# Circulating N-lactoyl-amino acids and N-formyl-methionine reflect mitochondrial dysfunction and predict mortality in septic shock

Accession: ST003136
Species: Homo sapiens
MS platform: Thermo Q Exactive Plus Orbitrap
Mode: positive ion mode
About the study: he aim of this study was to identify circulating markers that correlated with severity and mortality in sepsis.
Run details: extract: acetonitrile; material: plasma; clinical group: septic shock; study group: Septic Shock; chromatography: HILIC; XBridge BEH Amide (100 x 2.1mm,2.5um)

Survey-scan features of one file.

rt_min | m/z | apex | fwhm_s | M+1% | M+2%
4.87 | 148.004 | 1.8e6 | 16 | 3 | 6
4.89 | 72.081 | 3.9e7 | 5 | 5 | -
4.89 | 212.103 | 5.2e6 | 5 | 10 | -
4.89 | 551.208 | 1.8e6 | 5 | 22 | 5
4.89 | 119.016 | 1.6e6 | 5 | 6 | 5
4.89 | 243.101 | 1.4e6 | 7 | 7 | 5
4.91 | 126.022 | 3.5e7 | 7 | 2 | 4
4.91 | 262.165 | 3.6e6 | 6 | 11 | -
4.91 | 294.154 | 1.3e6 | 7 | 14 | -
4.93 | 86.096 | 3.1e7 | 7 | 6 | -
4.93 | 174.112 | 1.6e6 | 13 | 12 | -
4.95 | 104.071 | 2.3e7 | 7 | 5 | -
4.97 | 407.238 | 9.0e6 | 5 | 20 | -
4.97 | 85.028 | 5.1e6 | 5 | 5 | -
4.97 | 226.105 | 3.9e6 | 6 | 9 | -
4.97 | 410.257 | 1.6e6 | 5 | - | -
4.99 | 204.123 | 5.5e8 | 7 | 10 | 1
4.99 | 207.142 | 5.3e7 | 7 | 10 | 1
4.99 | 432.270 | 3.6e6 | 5 | 21 | -
4.99 | 205.121 | 1.7e6 | 7 | - | -
5.01 | 229.154 | 7.5e7 | 6 | 12 | 1
5.01 | 85.028 | 5.4e6 | 7 | 5 | -
5.03 | 141.066 | 2.3e7 | 7 | 7 | -
5.03 | 95.060 | 3.5e6 | 6 | 5 | -
5.03 | 116.066 | 1.3e6 | 8 | - | -
5.04 | 130.086 | 2.2e7 | 8 | 7 | -
5.04 | 137.071 | 9.4e6 | 9 | 8 | -
5.04 | 199.069 | 5.9e6 | 6 | 7 | -
5.04 | 84.081 | 2.6e6 | 8 | 5 | -
5.04 | 211.069 | 1.9e6 | 5 | - | -
5.04 | 134.091 | 1.7e6 | 6 | - | -
5.06 | 116.071 | 3.2e8 | 8 | 0 | -
5.06 | 205.068 | 1.1e8 | 7 | 7 | 1
5.06 | 117.074 | 1.8e7 | 8 | 3 | -
5.06 | 70.065 | 8.8e6 | 7 | 8 | -
5.06 | 158.092 | 2.4e6 | 7 | 8 | -
5.06 | 182.048 | 2.0e6 | 9 | 6 | -
5.06 | 260.056 | 1.6e6 | 6 | - | -
5.08 | 535.174 | 2.3e7 | 6 | 26 | 4
5.08 | 186.112 | 1.1e7 | 13 | 9 | -
5.08 | 241.154 | 9.2e6 | 7 | 12 | -
5.08 | 528.132 | 5.6e6 | 6 | 23 | 9
5.08 | 481.132 | 4.8e6 | 16 | 22 | 8
5.08 | 157.060 | 3.6e6 | 5 | - | -
5.08 | 173.092 | 2.7e6 | 7 | 7 | -
5.08 | 230.113 | 1.4e6 | 7 | 10 | -
5.08 | 177.087 | 1.3e6 | 7 | - | -
5.10 | 174.124 | 8.5e6 | 7 | 7 | -
5.10 | 264.570 | 5.9e6 | 6 | 19 | -
5.10 | 567.277 | 2.1e6 | 6 | 30 | 7
5.10 | 242.575 | 1.8e6 | 7 | 21 | -
5.10 | 183.086 | 1.6e6 | 6 | - | -
5.10 | 408.095 | 1.4e6 | 7 | 17 | -
5.10 | 161.128 | 1.3e6 | 14 | - | -
5.12 | 182.081 | 5.4e6 | 14 | - | -
5.12 | 509.163 | 1.3e6 | 5 | 29 | -
5.12 | 136.076 | 1.2e6 | 13 | - | -
5.14 | 203.053 | 5.5e7 | 15 | 6 | -
5.14 | 209.073 | 2.8e7 | 14 | 1 | 1
5.14 | 157.061 | 1.8e7 | 8 | 6 | 1
5.14 | 147.047 | 1.8e7 | 7 | 6 | 5
5.14 | 248.149 | 1.7e7 | 6 | 12 | -
5.14 | 164.074 | 1.3e7 | 6 | 5 | 4
5.14 | 282.119 | 8.8e6 | 6 | 12 | 2
5.14 | 198.087 | 5.5e6 | 6 | 9 | -
5.14 | 208.069 | 1.8e6 | 14 | - | -
5.14 | 111.055 | 1.7e6 | 10 | 5 | -
5.16 | 204.134 | 5.0e7 | 7 | 9 | -
5.16 | 198.097 | 5.0e6 | 8 | 6 | -
5.16 | 188.128 | 3.6e6 | 8 | 11 | -
5.16 | 312.111 | 3.6e6 | 6 | 12 | -
5.16 | 180.087 | 2.8e6 | 10 | 6 | -
5.18 | 414.053 | 1.3e8 | 6 | 16 | 8
5.18 | 370.063 | 1.7e7 | 6 | 14 | 9
5.18 | 241.070 | 4.6e6 | 15 | 22 | -
5.18 | 244.079 | 2.9e6 | 14 | - | -
5.18 | 517.062 | 1.9e6 | 7 | 20 | 11
5.18 | 318.131 | 1.7e6 | 6 | - | -
5.18 | 249.067 | 1.6e6 | 6 | 18 | -
5.18 | 186.107 | 1.3e6 | 9 | - | -
5.20 | 247.092 | 9.3e7 | 6 | 10 | 1
5.20 | 104.071 | 2.5e7 | 3 | 5 | -
5.20 | 436.035 | 6.0e6 | 6 | 15 | 7
5.20 | 250.099 | 1.8e6 | 14 | - | -
5.20 | 254.088 | 1.6e6 | 7 | 7 | -
5.22 | 106.086 | 1.1e7 | 3 | 6 | -
5.22 | 277.089 | 2.4e6 | 6 | 7 | -
5.22 | 132.065 | 2.3e6 | 6 | - | -
5.22 | 286.119 | 1.6e6 | 5 | - | -
5.24 | 402.053 | 3.6e6 | 8 | 13 | 8
5.24 | 263.074 | 3.4e6 | 5 | 10 | -
5.24 | 164.092 | 2.1e6 | 6 | - | -
5.24 | 230.096 | 1.6e6 | 5 | 12 | -
5.24 | 366.116 | 1.4e6 | 3 | - | -
5.26 | 146.092 | 8.5e6 | 6 | 5 | -
5.26 | 344.134 | 5.6e6 | 5 | 18 | 4
5.26 | 240.061 | 4.6e6 | 5 | - | -
5.26 | 120.065 | 3.1e6 | 9 | 5 | -
5.26 | 413.141 | 2.8e6 | 5 | 14 | -
5.26 | 148.097 | 2.7e6 | 9 | 6 | -
5.26 | 350.154 | 2.6e6 | 6 | 11 | -
5.26 | 205.118 | 2.5e6 | 7 | 8 | -
5.26 | 302.121 | 2.4e6 | 5 | 13 | -
5.26 | 127.050 | 2.2e6 | 6 | 6 | -
5.26 | 161.038 | 1.8e6 | 7 | 7 | -
5.26 | 202.082 | 1.7e6 | 5 | - | -
5.26 | 114.066 | 1.3e6 | 40 | - | -
5.26 | 308.141 | 1.2e6 | 4 | - | -
5.28 | 280.139 | 1.9e7 | 5 | 11 | 2
5.28 | 286.159 | 9.4e6 | 5 | 5 | 1
5.28 | 269.124 | 4.6e6 | 5 | 10 | -
5.30 | 169.036 | 1.2e7 | 5 | 5 | -
5.30 | 245.161 | 2.2e6 | 7 | 11 | -
5.30 | 134.081 | 1.6e6 | 9 | 5 | -
5.32 | 131.118 | 4.4e6 | 9 | 7 | -
5.32 | 114.091 | 2.0e6 | 11 | 6 | -
5.32 | 295.129 | 1.8e6 | 5 | 13 | -
5.32 | 346.222 | 1.6e6 | 6 | 19 | -
5.34 | 122.081 | 1.8e7 | 5 | 4 | -
5.34 | 90.055 | 2.5e6 | 5 | - | -
5.34 | 417.198 | 2.1e6 | 7 | 19 | -
5.34 | 344.206 | 2.0e6 | 7 | 18 | -
5.36 | 119.073 | 4.3e6 | 6 | - | -
5.36 | 117.066 | 2.9e6 | 6 | 6 | -
5.36 | 166.086 | 2.5e6 | 5 | 10 | -
5.36 | 160.097 | 2.2e6 | 6 | 6 | -
5.36 | 407.221 | 1.4e6 | 5 | 21 | -
5.42 | 137.943 | 2.7e6 | 4 | 6 | -
5.42 | 156.042 | 1.8e6 | 11 | - | -
5.44 | 94.930 | 2.3e7 | 5 | - | -
5.44 | 218.943 | 1.4e6 | 15 | - | -
5.45 | 316.920 | 1.7e6 | 12 | 7 | 19
5.47 | 136.940 | 2.4e8 | 14 | 2 | 15
5.47 | 234.917 | 1.1e8 | 12 | 4 | 22
5.47 | 332.894 | 8.4e7 | 10 | 7 | 29
5.47 | 176.875 | 6.6e7 | 15 | 1 | 21
5.47 | 430.871 | 1.4e7 | 9 | 9 | 36
5.47 | 528.848 | 1.2e7 | 8 | 12 | 43
5.47 | 290.883 | 1.1e7 | 12 | 5 | 26
5.47 | 626.824 | 8.4e6 | 6 | 14 | 47
5.47 | 372.829 | 5.9e6 | 12 | 6 | 34
5.47 | 470.806 | 3.0e6 | 10 | 10 | 43
5.47 | 192.907 | 2.8e6 | 13 | - | -
5.47 | 336.890 | 2.3e6 | 10 | 8 | 5
5.47 | 666.759 | 1.9e6 | 8 | 25 | 48
5.47 | 274.852 | 1.9e6 | 15 | - | -
5.47 | 238.913 | 1.8e6 | 10 | - | -
5.47 | 724.801 | 1.8e6 | 7 | 14 | 52
5.47 | 568.783 | 1.5e6 | 10 | 9 | 48
5.47 | 140.936 | 1.4e6 | 14 | - | -
5.47 | 764.737 | 1.3e6 | 7 | 30 | 56
5.49 | 96.928 | 4.3e6 | 16 | - | -
5.51 | 560.884 | 2.5e6 | 6 | 10 | 40
5.51 | 658.861 | 2.3e6 | 6 | 9 | 44
5.51 | 132.066 | 2.0e6 | 6 | - | -
5.51 | 136.936 | 1.5e6 | 12 | - | -
5.53 | 168.977 | 4.4e7 | 7 | - | -
5.53 | 94.930 | 2.6e7 | 8 | - | -
5.53 | 165.967 | 1.5e7 | 7 | 4 | 14
5.53 | 364.931 | 9.7e6 | 6 | 4 | 31
5.53 | 266.954 | 7.9e6 | 7 | 3 | 21
5.53 | 170.975 | 6.1e6 | 7 | - | -
5.53 | 90.055 | 4.2e6 | 6 | 3 | 7
5.53 | 361.920 | 3.3e6 | 6 | 8 | 27
5.53 | 263.944 | 2.6e6 | 7 | 5 | 22
5.53 | 462.907 | 2.2e6 | 6 | 6 | 35
5.53 | 119.925 | 2.0e6 | 14 | - | -
5.53 | 322.920 | 1.6e6 | 6 | - | -
5.53 | 396.967 | 1.5e6 | 5 | - | -
5.53 | 298.990 | 1.5e6 | 5 | - | -
5.55 | 170.033 | 3.6e7 | 5 | 5 | 7
5.55 | 343.981 | 1.6e6 | 6 | 7 | 21
5.57 | 132.077 | 3.4e7 | 7 | 4 | -
5.57 | 207.988 | 2.0e7 | 6 | 4 | 14
5.57 | 93.065 | 1.2e7 | 8 | - | -
5.57 | 173.051 | 5.6e6 | 5 | - | -
5.57 | 135.096 | 5.3e6 | 6 | 4 | -
5.57 | 305.965 | 3.9e6 | 6 | - | -
5.57 | 246.004 | 3.8e6 | 6 | 7 | 14
5.57 | 211.007 | 3.0e6 | 6 | - | -
5.57 | 152.022 | 2.8e6 | 5 | - | -
5.57 | 136.947 | 1.3e6 | 12 | - | -
5.59 | 241.095 | 1.5e6 | 6 | - | -
5.61 | 94.930 | 2.4e7 | 9 | - | -
5.61 | 114.032 | 1.4e7 | 5 | 4 | 7
5.61 | 170.092 | 2.8e6 | 12 | 12 | -
5.61 | 307.102 | 1.3e6 | 3 | - | -
5.61 | 298.045 | 1.3e6 | 5 | - | -
5.61 | 203.139 | 1.2e6 | 7 | 13 | -
5.63 | 200.068 | 1.2e8 | 8 | 7 | 7
5.63 | 209.125 | 8.4e7 | 5 | 6 | 7
5.63 | 140.995 | 9.2e6 | 5 | 5 | 7
5.63 | 370.230 | 4.4e6 | 5 | 12 | -
5.63 | 361.173 | 3.2e6 | 3 | 13 | -
5.63 | 379.286 | 1.5e6 | 3 | - | -
5.63 | 203.087 | 1.3e6 | 5 | - | -
5.65 | 76.076 | 8.1e6 | 6 | 3 | -
5.65 | 120.065 | 6.7e6 | 5 | 5 | -
5.65 | 195.977 | 1.7e6 | 5 | - | -
5.67 | 162.112 | 3.8e8 | 5 | 8 | 1
5.67 | 171.169 | 2.1e8 | 6 | 7 | 1
5.67 | 177.160 | 6.9e6 | 3 | - | -
5.67 | 151.144 | 6.8e6 | 5 | 7 | -
5.67 | 332.274 | 5.5e6 | 4 | - | -
5.67 | 323.217 | 4.8e6 | 5 | - | -
5.67 | 170.162 | 2.0e6 | 6 | - | -
5.67 | 184.093 | 1.7e6 | 6 | - | -
5.67 | 102.055 | 1.6e6 | 3 | - | -
5.67 | 163.110 | 1.3e6 | 5 | - | -
5.67 | 317.056 | 1.3e6 | 6 | - | -
5.69 | 144.927 | 1.7e7 | 5 | - | -
5.69 | 203.175 | 1.1e7 | 7 | 11 | -
5.69 | 129.066 | 5.9e6 | 6 | - | -
5.69 | 218.943 | 4.6e6 | 5 | - | -
5.69 | 78.956 | 3.1e6 | 3 | - | -
5.71 | 193.151 | 1.9e7 | 5 | - | -
5.71 | 202.969 | 1.1e7 | 5 | 5 | 7
5.71 | 120.966 | 8.8e6 | 5 | - | -
5.71 | 140.047 | 7.0e6 | 5 | - | -
5.71 | 153.158 | 5.4e6 | 5 | 7 | -
5.71 | 242.962 | 4.1e6 | 3 | - | -
5.71 | 164.029 | 3.9e6 | 3 | - | -
5.71 | 308.933 | 3.9e6 | 3 | - | -
5.71 | 84.081 | 3.8e6 | 8 | 6 | -
5.71 | 185.098 | 2.8e6 | 5 | - | -
5.71 | 125.021 | 2.6e6 | 5 | - | -
5.71 | 103.095 | 2.1e6 | 9 | - | -
5.71 | 98.058 | 1.9e6 | 5 | - | -
5.71 | 390.936 | 1.8e6 | 5 | - | -
5.71 | 282.071 | 1.3e6 | 5 | - | -
5.73 | 124.073 | 2.7e7 | 8 | 5 | -
5.73 | 284.972 | 2.6e7 | 6 | 7 | 6
5.73 | 366.975 | 7.5e6 | 7 | 7 | 8
5.73 | 448.978 | 5.6e6 | 8 | - | -
5.73 | 266.097 | 5.0e6 | 6 | 10 | -
5.73 | 120.003 | 4.7e6 | 3 | 6 | -
5.73 | 191.114 | 3.9e6 | 6 | - | -
5.73 | 173.030 | 3.2e6 | 5 | - | -
5.73 | 530.981 | 2.8e6 | 10 | - | -
5.73 | 275.154 | 2.4e6 | 6 | 11 | -
5.73 | 285.178 | 2.2e6 | 5 | - | -
5.73 | 612.984 | 1.7e6 | 8 | 12 | -
5.73 | 165.100 | 1.3e6 | 8 | - | -
5.75 | 175.140 | 3.1e6 | 7 | - | -
5.75 | 225.157 | 2.4e6 | 7 | 14 | -
5.76 | 122.010 | 1.1e7 | 7 | - | -
5.76 | 286.016 | 7.5e6 | 7 | 5 | -
5.76 | 140.047 | 5.8e6 | 5 | 9 | -
5.76 | 284.009 | 4.8e6 | 7 | 8 | -
5.76 | 144.985 | 3.1e6 | 7 | - | -
5.76 | 450.022 | 2.2e6 | 7 | - | -
5.76 | 368.019 | 2.0e6 | 5 | - | -
5.76 | 532.025 | 1.8e6 | 7 | - | -
5.76 | 448.015 | 1.8e6 | 7 | - | -
5.76 | 530.018 | 1.6e6 | 6 | - | -
5.76 | 614.027 | 1.3e6 | 6 | - | -
5.80 | 269.013 | 2.8e6 | 8 | - | -
5.82 | 679.013 | 2.3e7 | 17 | 17 | 4
5.82 | 761.016 | 1.4e7 | 15 | 21 | 5
5.82 | 843.019 | 9.1e6 | 14 | 21 | 6
5.82 | 526.988 | 6.9e6 | 15 | 9 | -
5.82 | 925.022 | 4.1e6 | 15 | 31 | -
5.82 | 690.993 | 3.2e6 | 15 | 14 | -
5.82 | 254.983 | 3.0e6 | 37 | - | -
5.82 | 772.996 | 1.9e6 | 11 | 24 | -
5.84 | 268.998 | 4.6e8 | 37 | 7 | -
5.84 | 104.992 | 3.4e8 | 37 | 2 | -
5.84 | 186.995 | 2.2e8 | 37 | 4 | 1
5.84 | 351.001 | 1.2e8 | 37 | 9 | 2
5.84 | 433.004 | 1.0e8 | 20 | 11 | 2
5.84 | 515.007 | 6.8e7 | 18 | 13 | 3
5.84 | 597.010 | 3.7e7 | 17 | 15 | 4
5.84 | 567.989 | 8.0e6 | 17 | 8 | -
5.84 | 608.991 | 4.7e6 | 15 | 37 | -
5.84 | 649.992 | 4.3e6 | 13 | 10 | -
5.84 | 948.984 | 2.9e6 | 17 | 24 | -
5.84 | 731.995 | 2.8e6 | 11 | 16 | -
5.84 | 568.491 | 2.3e6 | 13 | - | -
5.84 | 527.489 | 1.7e6 | 17 | 38 | -
5.84 | 813.998 | 1.7e6 | 9 | - | -
5.84 | 825.979 | 1.4e6 | 10 | 59 | -
5.84 | 650.494 | 1.3e6 | 15 | - | -
5.84 | 867.984 | 1.3e6 | 17 | 24 | -
5.86 | 229.155 | 3.2e6 | 7 | 10 | -
5.86 | 251.136 | 2.3e6 | 6 | 11 | -
5.86 | 365.105 | 1.2e6 | 6 | - | -
5.90 | 191.040 | 3.3e7 | 6 | 6 | -
5.90 | 169.058 | 1.6e7 | 6 | 6 | -
5.90 | 355.046 | 9.9e6 | 7 | 11 | -
5.90 | 147.076 | 9.7e6 | 7 | 5 | -
5.90 | 273.043 | 8.8e6 | 6 | 6 | -
5.90 | 130.050 | 8.6e6 | 6 | 7 | -
5.90 | 437.049 | 5.7e6 | 6 | 12 | -
5.90 | 519.052 | 5.0e6 | 6 | 18 | -
5.90 | 601.055 | 4.6e6 | 7 | 16 | -
5.90 | 683.058 | 2.3e6 | 6 | 18 | -
5.90 | 151.048 | 2.3e6 | 6 | - | -
5.90 | 104.989 | 2.2e6 | 21 | - | -
5.90 | 213.022 | 1.9e6 | 6 | - | -
5.90 | 84.044 | 1.8e6 | 6 | - | -
5.90 | 379.007 | 1.7e6 | 7 | - | -
5.90 | 765.061 | 1.7e6 | 6 | - | -
5.90 | 461.010 | 1.4e6 | 6 | - | -
5.90 | 625.016 | 1.3e6 | 6 | - | -
5.92 | 295.025 | 2.5e6 | 6 | - | -
5.94 | 146.019 | 1.2e7 | 39 | - | -
5.94 | 200.040 | 4.5e6 | 9 | 8 | -
5.94 | 156.077 | 4.1e6 | 8 | 7 | -
5.96 | 178.059 | 4.0e6 | 8 | 9 | -
5.96 | 106.996 | 1.7e6 | 38 | - | -
5.96 | 282.043 | 1.6e6 | 8 | - | -
5.97 | 153.024 | 7.0e6 | 7 | - | -
5.97 | 105.996 | 6.8e6 | 5 | - | -
5.97 | 317.030 | 2.8e6 | 7 | - | -
5.97 | 150.014 | 2.7e6 | 7 | - | -
5.97 | 235.027 | 1.5e6 | 7 | - | -
5.99 | 144.985 | 3.9e6 | 14 | - | -
5.99 | 177.025 | 2.4e6 | 7 | - | -
5.99 | 186.987 | 1.7e6 | 23 | - | -
6.01 | 146.117 | 5.6e6 | 7 | 7 | -
6.01 | 168.099 | 2.2e6 | 7 | - | -
6.01 | 250.102 | 1.5e6 | 6 | - | -
6.01 | 104.107 | 1.4e6 | 7 | - | -
6.05 | 239.014 | 1.7e6 | 6 | - | -
6.11 | 128.953 | 1.2e8 | 39 | - | -
6.11 | 250.949 | 9.7e6 | 29 | - | -
6.11 | 144.985 | 4.4e6 | 17 | - | -
6.11 | 210.956 | 2.4e6 | 29 | - | -
6.13 | 160.133 | 1.2e7 | 7 | 8 | -
6.13 | 182.115 | 2.1e6 | 7 | - | -
6.13 | 264.118 | 2.0e6 | 7 | - | -
6.17 | 332.952 | 5.1e6 | 31 | 6 | -
6.17 | 316.921 | 3.0e6 | 25 | - | -
6.17 | 129.957 | 1.4e6 | 34 | - | -
6.19 | 104.989 | 2.1e6 | 14 | - | -
6.19 | 376.941 | 1.7e6 | 25 | - | -
6.20 | 104.997 | 2.2e6 | 6 | - | -
6.20 | 521.928 | 1.6e6 | 21 | - | -
6.22 | 104.996 | 2.5e6 | 17 | - | -
6.22 | 673.953 | 2.4e6 | 23 | - | -
6.22 | 578.961 | 2.1e6 | 24 | - | -
6.22 | 540.947 | 1.6e6 | 24 | - | -
6.22 | 458.945 | 1.5e6 | 26 | 10 | -
6.22 | 187.004 | 1.4e6 | 26 | - | -
6.22 | 837.960 | 1.3e6 | 10 | 16 | -
6.22 | 622.950 | 1.3e6 | 31 | 15 | -
6.24 | 292.959 | 5.5e7 | 37 | 5 | 2
6.24 | 226.988 | 5.2e7 | 38 | 4 | -
6.24 | 374.962 | 2.8e7 | 36 | 8 | 2
6.24 | 538.968 | 2.8e7 | 10 | 12 | 2
6.24 | 456.965 | 2.3e7 | 36 | 11 | 3
6.24 | 620.971 | 2.0e7 | 10 | 13 | 3
6.24 | 702.974 | 1.5e7 | 9 | 15 | 3
6.24 | 761.016 | 1.2e7 | 9 | 22 | 6
6.24 | 784.977 | 1.0e7 | 9 | 19 | -
6.24 | 843.019 | 7.8e6 | 9 | 24 | 6
6.24 | 567.989 | 7.7e6 | 8 | 9 | -
6.24 | 105.996 | 6.7e6 | 8 | - | -
6.24 | 866.980 | 6.6e6 | 9 | 19 | 5
6.24 | 271.002 | 5.5e6 | 37 | 8 | -
6.24 | 579.970 | 5.4e6 | 9 | - | -
6.24 | 608.991 | 5.1e6 | 8 | 10 | -
6.24 | 644.932 | 4.6e6 | 21 | - | -
6.24 | 562.929 | 4.4e6 | 24 | 11 | -
6.24 | 497.967 | 4.4e6 | 9 | 8 | -
6.24 | 726.935 | 4.2e6 | 23 | 17 | -
6.24 | 649.992 | 4.2e6 | 8 | 12 | -
6.24 | 480.926 | 4.0e6 | 25 | - | -
6.24 | 925.022 | 3.7e6 | 8 | 22 | -
6.24 | 661.973 | 3.5e6 | 9 | 15 | -
6.24 | 948.984 | 3.5e6 | 9 | 23 | -
6.24 | 808.938 | 3.4e6 | 15 | 15 | -
6.24 | 398.923 | 3.4e6 | 25 | 7 | -
6.24 | 690.994 | 3.2e6 | 8 | 42 | -
6.24 | 496.958 | 3.2e6 | 31 | - | -
6.24 | 743.976 | 3.0e6 | 9 | 13 | -
6.24 | 550.949 | 2.9e6 | 21 | - | -
6.24 | 269.014 | 2.8e6 | 24 | - | -
6.24 | 509.947 | 2.8e6 | 23 | - | -
6.24 | 591.950 | 2.5e6 | 22 | - | -
6.24 | 414.955 | 2.4e6 | 31 | - | -
6.24 | 472.997 | 2.4e6 | 10 | - | -
6.24 | 568.491 | 2.3e6 | 9 | - | -
6.24 | 516.986 | 2.3e6 | 36 | - | -
6.24 | 890.942 | 2.1e6 | 13 | 25 | -
6.24 | 714.955 | 2.0e6 | 24 | 17 | -
6.24 | 772.997 | 2.0e6 | 7 | - | -
6.24 | 527.490 | 1.9e6 | 8 | 41 | -
6.24 | 390.994 | 1.9e6 | 34 | - | -
6.24 | 813.998 | 1.7e6 | 7 | - | -
6.24 | 825.979 | 1.7e6 | 9 | 22 | -
6.24 | 796.958 | 1.6e6 | 10 | 26 | -
6.24 | 468.946 | 1.5e6 | 22 | - | -
6.24 | 650.494 | 1.4e6 | 8 | - | -
6.24 | 539.470 | 1.4e6 | 10 | - | -
6.24 | 685.934 | 1.4e6 | 23 | - | -
6.24 | 609.492 | 1.4e6 | 9 | 39 | -
6.24 | 580.472 | 1.3e6 | 9 | - | -
6.24 | 972.945 | 1.3e6 | 9 | 20 | -
6.24 | 186.988 | 1.3e6 | 13 | - | -
